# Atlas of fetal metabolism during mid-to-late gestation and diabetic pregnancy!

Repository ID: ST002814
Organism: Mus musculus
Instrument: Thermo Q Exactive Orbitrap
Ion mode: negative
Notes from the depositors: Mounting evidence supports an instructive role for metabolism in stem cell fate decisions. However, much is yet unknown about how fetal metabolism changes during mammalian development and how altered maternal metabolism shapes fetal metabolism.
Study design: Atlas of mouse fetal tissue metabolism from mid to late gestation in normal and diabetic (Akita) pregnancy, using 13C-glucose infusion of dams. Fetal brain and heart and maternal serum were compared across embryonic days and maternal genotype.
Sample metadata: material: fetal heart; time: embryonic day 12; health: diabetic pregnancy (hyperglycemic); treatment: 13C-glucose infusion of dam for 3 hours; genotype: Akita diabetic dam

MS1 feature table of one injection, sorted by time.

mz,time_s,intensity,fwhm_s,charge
228.9562,1102,9.9e4,23,-
122.9293,1102,9.6e4,20,-
164.9765,1102,9.4e4,27,-
897.7008,1102,9.4e4,33,-
228.9425,1102,9.1e4,20,-
228.8943,1102,9.0e4,20,-
166.9330,1102,7.8e4,20,-
983.6677,1102,7.2e4,33,-
182.9373,1102,7.0e4,27,-
873.3742,1102,6.9e4,23,-
122.9719,1102,6.6e4,23,-
168.9714,1102,6.5e4,27,-
184.9955,1102,6.3e4,27,-
184.9400,1102,5.9e4,37,-
166.9491,1102,5.8e4,24,-
140.9958,1102,5.7e4,30,-
202.9511,1102,5.7e4,20,-
180.9596,1102,5.7e4,16,-
686.2734,1102,5.5e4,30,2
140.9584,1102,5.5e4,33,-
979.3382,1102,5.4e4,17,-
749.7582,1102,5.4e4,33,-
163.9926,1102,5.3e4,20,-
295.4041,1102,5.0e4,36,-
122.9736,1102,4.9e4,30,-
270.9777,1102,4.7e4,13,-
184.9749,1102,4.5e4,26,-
162.9655,1102,4.5e4,20,-
188.9491,1102,4.5e4,23,-
122.9468,1102,4.4e4,17,-
206.9163,1102,4.3e4,51,-
140.9821,1102,4.2e4,23,-
449.8585,1102,3.9e4,36,-
711.4291,1102,3.7e4,23,-
944.0168,1102,3.6e4,17,-
310.9336,1102,3.4e4,20,-
792.2382,1102,3.4e4,23,2
383.8873,1102,3.4e4,26,-
143.9899,1102,2.8e4,27,-
716.7853,1102,2.8e4,30,-
228.9073,1102,2.7e4,13,-
816.0792,1102,2.5e4,27,-
227.0137,1102,2.5e4,17,-
984.1674,1102,2.4e4,23,-
872.0661,1102,2.4e4,20,-
489.8511,1102,2.1e4,30,-
961.6847,1102,2.1e4,20,-
89.0412,1102,2.1e4,41,-
109.9843,1102,2.0e4,27,-
143.0057,1102,1.9e4,23,-
246.9413,1105,1.9e5,23,-
356.9025,1105,1.9e5,23,-
82.9731,1105,1.6e5,27,-
200.9558,1105,1.6e5,37,-
343.8949,1105,1.5e5,23,-
100.9569,1105,1.5e5,30,-
100.9805,1105,1.5e5,33,-
165.9718,1105,1.4e5,27,-
908.7022,1105,1.2e5,33,-
293.9186,1105,1.1e5,20,-
314.8986,1105,9.1e4,44,-
204.9691,1105,9.0e4,27,-
182.9545,1105,8.5e4,180,-
825.7248,1105,8.3e4,33,1
652.7869,1105,7.6e4,36,-
190.9534,1105,7.6e4,27,-
150.9608,1105,6.8e4,23,-
590.8124,1105,6.8e4,30,-
81.9895,1105,6.8e4,33,-
84.9891,1105,6.6e4,33,-
250.9386,1105,6.6e4,20,-
256.9256,1105,6.2e4,27,-
359.8901,1105,6.0e4,23,-
183.0235,1105,5.4e4,23,-
183.9824,1105,5.0e4,23,-
99.0411,1105,4.6e4,40,-
144.9929,1105,3.9e4,33,-
825.2237,1105,3.8e4,23,-
114.9997,1105,3.8e4,64,-
788.0850,1105,3.5e4,27,-
399.8821,1105,3.4e4,23,-
100.9760,1105,3.0e4,30,-
822.7503,1105,2.7e4,27,-
560.8136,1105,2.7e4,30,-
303.9081,1105,2.5e4,33,-
205.0056,1105,2.5e4,20,-
674.7941,1105,2.4e4,23,-
568.8298,1105,2.2e4,27,-
182.9804,1105,2.1e4,37,-
103.4114,1105,2.0e4,20,-
253.9259,1108,1.6e5,23,-
123.9999,1108,1.2e5,33,-
166.9788,1108,8.1e4,30,-
100.9711,1108,6.6e4,43,-
162.9806,1108,6.2e4,27,-
270.9414,1108,5.9e4,27,-
131.9662,1108,5.4e4,27,-
122.9852,1108,5.2e4,23,-
100.9980,1108,5.2e4,34,-
228.8901,1108,4.8e4,30,-
206.9803,1108,4.1e4,27,-
683.7696,1108,3.9e4,27,-
704.7632,1108,3.2e4,33,-
165.0130,1108,3.1e4,20,-
184.9861,1108,2.9e4,112,-
166.9859,1108,2.0e4,20,-
188.9652,1112,1.4e5,20,-
143.0309,1112,6.2e4,40,-
184.9931,1112,5.6e4,30,-
140.9942,1112,5.5e4,30,-
100.9795,1112,4.9e4,33,-
673.7622,1115,1.3e5,14,-
122.9795,1115,1.3e5,14,-
620.7806,1115,1.1e5,14,-
567.7986,1115,7.6e4,14,-
946.6590,1115,7.3e4,14,-
587.7942,1115,7.3e4,14,-
166.9311,1115,6.2e4,17,-
640.7753,1115,5.4e4,14,-
461.8351,1115,4.8e4,14,-
832.7072,1115,4.5e4,14,-
189.0056,1115,3.9e4,27,-
182.9505,1115,2.5e4,45,-
628.7675,1118,2.0e5,14,-
456.8324,1118,1.9e5,17,-
375.8673,1118,1.8e5,17,-
522.8035,1118,1.7e5,14,-
840.6959,1118,1.5e5,14,-
100.9938,1118,1.2e5,14,-
562.7959,1118,9.3e4,14,-
500.8221,1118,6.6e4,14,-
212.9566,1118,4.4e4,27,-
418.8375,1118,3.3e4,14,-
288.8945,1122,2.1e5,24,-
363.8583,1122,1.2e5,14,-
538.7774,1122,1.2e5,17,-
372.8761,1122,4.6e4,17,-
328.8866,1122,4.1e4,24,-
394.8582,1122,4.0e4,14,-
293.8975,1122,3.7e4,14,-
352.8660,1122,3.2e4,14,-
204.8796,1122,2.4e4,27,-
359.8689,1122,2.0e4,17,-
472.8063,1125,1.1e5,14,-
187.9329,1125,1.1e5,34,-
554.7513,1125,1.1e5,14,-
660.7152,1125,7.9e4,14,-
516.7958,1125,6.0e4,14,-
410.8324,1125,5.7e4,17,-
368.8401,1125,4.5e4,21,-
434.8112,1125,3.9e4,21,-
253.9051,1125,3.0e4,28,-
472.8317,1125,3.0e4,21,-
204.9019,1125,2.3e4,21,-
490.7776,1125,2.2e4,14,-
178.9325,1129,1.5e5,31,-
116.9439,1129,9.6e4,24,-
146.9846,1129,8.4e4,31,-
532.7696,1129,7.9e4,14,-
488.7800,1129,7.8e4,17,-
116.9530,1129,6.8e4,31,-
570.7252,1129,6.7e4,27,-
388.8503,1129,5.5e4,21,-
440.8005,1129,5.4e4,14,-
450.7859,1129,5.0e4,17,-
676.6897,1129,4.5e4,17,-
266.9127,1129,4.2e4,31,-
138.9589,1129,3.5e4,27,-
456.7748,1129,3.4e4,17,-
610.7177,1129,3.1e4,17,-
116.9397,1129,3.0e4,35,-
180.9505,1129,2.8e4,28,-
572.7238,1129,2.2e4,35,-
282.9018,1129,2.2e4,21,-
161.9559,1132,1.4e5,31,-
116.9706,1132,1.3e5,20,-
548.7439,1132,9.6e4,31,-
182.9346,1132,8.5e4,72,-
106.9922,1132,6.1e4,31,-
269.8791,1132,5.7e4,27,-
504.7541,1132,5.4e4,38,-
384.8145,1132,4.2e4,35,-
692.6632,1132,4.2e4,14,-
306.8661,1132,4.0e4,24,-
670.6806,1132,3.9e4,24,-
72.9606,1132,3.8e4,31,-
626.6904,1132,2.9e4,24,-
160.9536,1132,2.7e4,35,-
204.9426,1132,2.5e4,24,-
116.9666,1132,2.4e4,48,-
550.7418,1132,2.2e4,35,-
309.8714,1132,2.0e4,14,-
464.7614,1136,2.0e5,38,1
222.9225,1136,1.4e5,34,-
404.8242,1136,1.3e5,28,-
238.8965,1136,1.2e5,24,-
442.7803,1136,9.6e4,52,-
244.9305,1136,9.4e4,31,-
426.8060,1136,8.2e4,34,-
158.9486,1136,5.9e4,31,-
586.6991,1136,5.7e4,42,-
382.8422,1136,5.3e4,28,-
160.9253,1136,5.2e4,38,-
138.9219,1136,5.2e4,27,-
138.9566,1136,4.6e4,31,-
285.8529,1136,4.5e4,38,-
125.0027,1136,4.4e4,31,-
138.9341,1136,4.1e4,27,-
72.9746,1136,4.0e4,20,-
648.6990,1136,3.6e4,31,-
100.9630,1136,3.3e4,32,-
686.6557,1136,3.2e4,38,-
566.7158,1136,3.2e4,38,-
814.6007,1136,3.1e4,28,-
119.0001,1136,3.1e4,31,-
360.8346,1136,2.9e4,31,-
708.6369,1136,2.7e4,32,-
97.9634,1136,2.6e4,32,-
488.8061,1136,2.4e4,24,-
495.7609,1136,2.3e4,32,-
85.0103,1136,2.0e4,28,-
114.9787,1136,2.0e4,28,-
325.8452,1136,1.9e4,17,-
786.6097,1136,1.9e4,38,-
224.9207,1136,1.7e4,17,-
545.7393,1136,1.4e4,35,-
398.7902,1139,1.7e5,52,-
420.7983,1139,1.6e5,55,-
254.8706,1139,1.5e5,24,-
278.8506,1139,1.5e5,24,-
141.9720,1139,1.2e5,31,-
322.8400,1139,1.1e5,28,-
338.8137,1139,1.0e5,24,-
360.7960,1139,8.0e4,59,-
242.8939,1139,5.9e4,24,-
203.9069,1139,5.5e4,24,-
400.7881,1139,5.4e4,42,-
482.7335,1139,5.3e4,55,-
159.0049,1139,4.9e4,35,-
194.9477,1139,4.9e4,73,-
504.7800,1139,4.9e4,45,-
284.8845,1139,4.1e4,24,-
664.6729,1139,3.9e4,31,-
163.9351,1139,3.8e4,24,-
194.9059,1139,3.4e4,45,-
256.8688,1139,3.4e4,21,-
159.9637,1139,3.1e4,28,-
360.8604,1139,3.0e4,21,-
174.9225,1139,2.8e4,28,-
98.9470,1139,2.8e4,24,-
202.9166,1139,2.8e4,76,-
240.8561,1139,2.8e4,24,-
444.7784,1139,2.8e4,48,-
366.8681,1139,2.4e4,17,-
138.8961,1139,2.4e4,24,-
832.5724,1139,2.2e4,17,-
224.8821,1139,2.2e4,17,-
166.9349,1139,2.1e4,17,-
604.6711,1139,2.0e4,38,-
376.8086,1139,2.0e4,45,-
130.9736,1139,2.0e4,32,-
134.9239,1139,1.9e4,83,-
180.9873,1139,1.9e4,31,-
642.6645,1139,1.8e4,48,-
984.4591,1139,1.8e4,25,-
802.5845,1139,1.7e4,41,-
704.6269,1139,1.5e4,41,-
644.6633,1139,1.4e4,28,-
484.7708,1139,1.3e4,25,-
172.9244,1143,1.7e5,28,-
292.8266,1143,1.5e5,59,-
116.9718,1143,1.4e5,35,-
116.9623,1143,1.0e5,31,-
115.9739,1143,9.5e4,31,-
218.9126,1143,8.5e4,28,-
177.9299,1143,7.6e4,24,-
116.9913,1143,7.3e4,31,-
300.8582,1143,6.4e4,24,-
398.8159,1143,6.3e4,55,-
262.9027,1143,6.1e4,24,-
116.9615,1143,6.0e4,38,-
422.7962,1143,5.7e4,55,-
294.8245,1143,5.3e4,55,-
160.9407,1143,4.5e4,35,-
160.9695,1143,4.4e4,24,-
160.9548,1143,4.1e4,28,-
520.7280,1143,3.9e4,48,-
116.9520,1143,3.4e4,31,-
526.7612,1143,2.8e4,32,-
862.5217,1143,2.7e4,21,-
626.7172,1143,2.7e4,32,-
406.8222,1143,2.6e4,28,-
115.0151,1143,2.4e4,35,-
198.9337,1143,1.9e4,17,-
808.5922,1143,1.8e4,32,-
604.7355,1143,1.7e4,51,-
764.6292,1143,1.4e4,41,-
480.7355,1146,1.4e5,55,-
458.7546,1146,9.3e4,51,-
564.7177,1146,8.7e4,35,-
580.6917,1146,7.3e4,45,-
134.9685,1146,5.3e4,35,-
116.9635,1146,5.0e4,35,-
602.6729,1146,5.0e4,45,-
642.6913,1146,3.3e4,48,-
416.7623,1146,3.2e4,51,-
116.9750,1146,3.1e4,38,-
460.7525,1146,3.0e4,55,-
582.6899,1146,2.9e4,45,-
680.6473,1146,2.9e4,48,-
301.8266,1146,2.4e4,21,-
161.0019,1146,2.3e4,38,-
682.6449,1146,2.0e4,34,-
141.9531,1146,2.0e4,38,-
726.6084,1146,1.7e4,28,-
544.7336,1146,1.6e4,48,-
780.6029,1146,1.6e4,38,-
611.6916,1146,1.5e4,31,-
720.5995,1146,1.3e4,41,-
414.7642,1149,8.9e4,55,-
182.9543,1149,6.2e4,152,-
116.9409,1149,4.7e4,25,-
542.7358,1149,3.8e4,55,-
100.9735,1149,3.4e4,28,-
846.5480,1149,3.1e4,35,-
724.6104,1149,2.7e4,28,-
116.9651,1149,2.2e4,38,-
536.7015,1149,2.0e4,51,-
125.9582,1149,2.0e4,62,-
740.5843,1149,1.9e4,38,-
522.7255,1149,1.9e4,59,-
560.7074,1149,1.7e4,41,-
492.7574,1149,1.6e4,41,-
878.4951,1149,1.4e4,31,-
558.7093,1153,4.2e4,51,-
116.9493,1153,3.5e4,35,-
618.6466,1153,3.3e4,48,-
160.9716,1153,2.9e4,41,-
702.6282,1153,2.9e4,45,-
561.7124,1153,1.9e4,45,-
166.0497,1153,1.8e4,65,-
562.7118,1153,1.6e4,25,-
742.6473,1153,1.5e4,31,-
644.6903,1153,1.4e4,38,-
509.7304,1153,9.7e3,24,-
116.9269,1156,2.5e4,28,-
824.5650,1156,1.9e4,34,-
620.6452,1160,1.8e4,45,-
718.6021,1160,1.7e4,48,-
511.7347,1160,1.3e4,28,-
520.7536,1164,5.4e4,55,-
658.6648,1167,2.6e4,48,-
620.7097,1167,2.4e4,52,-
184.9512,1167,2.2e4,304,-
182.9804,1167,1.8e4,34,-
660.6636,1167,1.5e4,28,-
552.6746,1167,9.4e3,20,-
407.7906,1167,7.7e3,20,-
436.7721,1170,1.1e5,55,-
496.7094,1170,8.7e4,52,-
182.8987,1170,3.8e4,34,-
596.6657,1170,3.7e4,48,-
376.7697,1170,3.7e4,41,-
498.7074,1170,3.4e4,51,-
512.6827,1170,3.1e4,41,-
636.6837,1170,2.2e4,38,-
696.6200,1170,1.6e4,35,-
674.6389,1170,1.5e4,31,-
185.0265,1170,1.5e4,153,-
612.6386,1170,1.3e4,24,-
432.7357,1170,1.3e4,38,-
498.7718,1170,1.2e4,20,-
264.1595,1170,8.7e3,52,-
141.0541,1170,8.6e3,38,-
374.7718,1174,9.8e4,52,-
536.7275,1174,4.3e4,45,-
474.7282,1174,4.3e4,48,-
438.7699,1174,4.3e4,52,-
430.7378,1174,2.9e4,34,-
476.7260,1174,2.1e4,34,-
574.6830,1174,1.8e4,31,-
538.7253,1174,1.6e4,38,-
514.6811,1174,1.6e4,24,-
634.6204,1174,1.5e4,41,-
508.7309,1174,1.2e4,24,-
269.0535,1174,1.2e4,45,-
734.5749,1174,1.1e4,14,-
336.8075,1177,2.1e4,31,-
178.9019,1177,2.0e4,132,-
396.7945,1177,1.8e4,30,-
272.8368,1177,1.6e4,34,-
171.1206,1177,7.4e3,170,-
232.9040,1180,4.4e4,45,-
314.8498,1180,3.1e4,34,-
340.8285,1180,1.9e4,38,-
392.7728,1180,1.5e4,24,-
294.8503,1180,1.5e4,27,-
502.7591,1180,1.3e4,34,-
436.7870,1180,1.1e4,20,-
518.7329,1180,1.1e4,31,-
